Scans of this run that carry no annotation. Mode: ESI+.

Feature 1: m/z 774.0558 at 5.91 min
774.0468 1.00; 369.3480 0.13; 370.3538 0.12; 184.0751 0.06;
502.3221 0.06; 526.3249 0.05; 720.5576 0.04; 703.5722 0.03;
682.4539 0.03; 368.3376 0.03; 623.5135 0.02; 520.5024 0.02;
633.9188 0.02; 704.5787 0.02; 702.5422 0.02; 444.2208 0.02;
462.7978 0.02; 738.5712 0.02; 334.2109 0.02; 623.4884 0.02;
367.3401 0.01; 746.5468 0.01; 502.4899 0.01; 652.4152 0.01;
762.0527 0.01; 745.5518 0.01; 682.4341 0.01; 702.5681 0.01

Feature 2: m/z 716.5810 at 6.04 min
184.0736 1.00; 698.5557 0.64; 536.5043 0.28; 518.4883 0.26;
264.2687 0.15; 369.3536 0.15; 383.3302 0.08; 520.5048 0.05;
506.4863 0.05; 384.3357 0.05; 554.5146 0.04

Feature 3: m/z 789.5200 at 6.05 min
789.5291 1.00; 370.3543 0.13; 369.3533 0.10; 736.5532 0.03;
603.5304 0.02; 184.0727 0.02; 754.5649 0.02; 772.5554 0.02;
631.4312 0.01; 771.5374 0.01; 421.1841 0.01; 604.5397 0.01;
713.5422 0.01; 368.3414 0.01; 648.5316 0.01; 730.4878 0.01;
729.5065 0.01; 502.3334 0.01; 384.3371 0.01; 349.2046 0.01;
563.4122 0.01; 368.2085 0.01; 675.4561 0.01; 383.3306 0.01;
606.5084 0.01; 161.1334 0.01; 421.2150 0.01

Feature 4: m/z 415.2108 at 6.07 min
415.2094 1.00; 384.7761 0.70; 119.0865 0.31; 385.2766 0.25;
375.7754 0.19; 351.2328 0.11; 376.2653 0.09; 162.9447 0.08;
119.1021 0.08; 385.7641 0.06; 293.1831 0.05; 256.9690 0.05;
393.7748 0.05; 151.0761 0.05; 177.0901 0.05; 322.2481 0.05;
281.1346 0.04; 385.7563 0.04; 384.7979 0.04; 321.2082 0.03;
303.0976 0.03; 133.0666 0.03

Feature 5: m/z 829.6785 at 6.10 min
770.4797 1.00; 646.4869 0.84; 829.6767 0.55; 184.0731 0.18;
645.4827 0.13; 624.5067 0.10; 769.4746 0.08

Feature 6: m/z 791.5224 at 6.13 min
369.3524 1.00; 370.3558 0.98; 733.5567 0.96; 404.3885 0.36;
405.3902 0.35; 184.0727 0.30; 758.5614 0.09; 732.5564 0.06;
759.5469 0.06; 773.5580 0.05; 754.5298 0.05; 423.1971 0.05;
756.5484 0.04

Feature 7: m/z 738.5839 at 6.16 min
367.3354 1.00; 738.5790 0.62; 383.3299 0.18; 685.5437 0.16;
385.3445 0.14; 384.3358 0.07; 184.0735 0.07; 721.5552 0.07;
369.3488 0.05; 703.5295 0.04

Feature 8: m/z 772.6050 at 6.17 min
369.3518 1.00; 719.5587 0.28; 184.0730 0.25; 351.2147 0.10;
737.5720 0.09; 333.2075 0.09; 701.5549 0.07; 185.0758 0.06;
367.3389 0.05; 370.3573 0.04

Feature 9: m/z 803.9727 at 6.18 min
783.5750 1.00; 782.5695 0.90; 184.0727 0.51; 784.5760 0.25;
621.4874 0.09; 745.4744 0.07; 370.3529 0.07; 185.0757 0.04

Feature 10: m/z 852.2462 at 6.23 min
852.2502 1.00; 355.0698 0.17; 817.2146 0.13; 371.0996 0.12;
357.0676 0.12; 373.0986 0.10; 356.0704 0.10; 372.1035 0.08;
447.1182 0.07; 431.0884 0.06; 445.1186 0.06; 429.0906 0.05;
446.1201 0.04; 281.0508 0.04; 341.0154 0.04; 343.0174 0.03;
505.1034 0.03; 521.1337 0.02; 430.0906 0.02; 297.0837 0.02;
342.0216 0.02; 299.0631 0.02; 266.9983 0.02; 223.0636 0.02;
184.0727 0.01; 283.0490 0.01; 282.0501 0.01; 519.1258 0.01

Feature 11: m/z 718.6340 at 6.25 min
184.0735 1.00; 185.0764 0.29; 700.5810 0.07

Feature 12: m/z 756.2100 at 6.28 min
184.0748 1.00; 369.3500 0.48; 367.3430 0.19; 370.3516 0.17;
736.5937 0.16; 368.3458 0.15; 367.3294 0.08; 186.0746 0.05

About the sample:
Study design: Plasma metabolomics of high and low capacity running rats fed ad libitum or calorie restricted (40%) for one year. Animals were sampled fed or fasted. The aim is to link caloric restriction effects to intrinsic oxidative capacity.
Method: reversed phase LC-QTOF
Run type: pooled QC
Data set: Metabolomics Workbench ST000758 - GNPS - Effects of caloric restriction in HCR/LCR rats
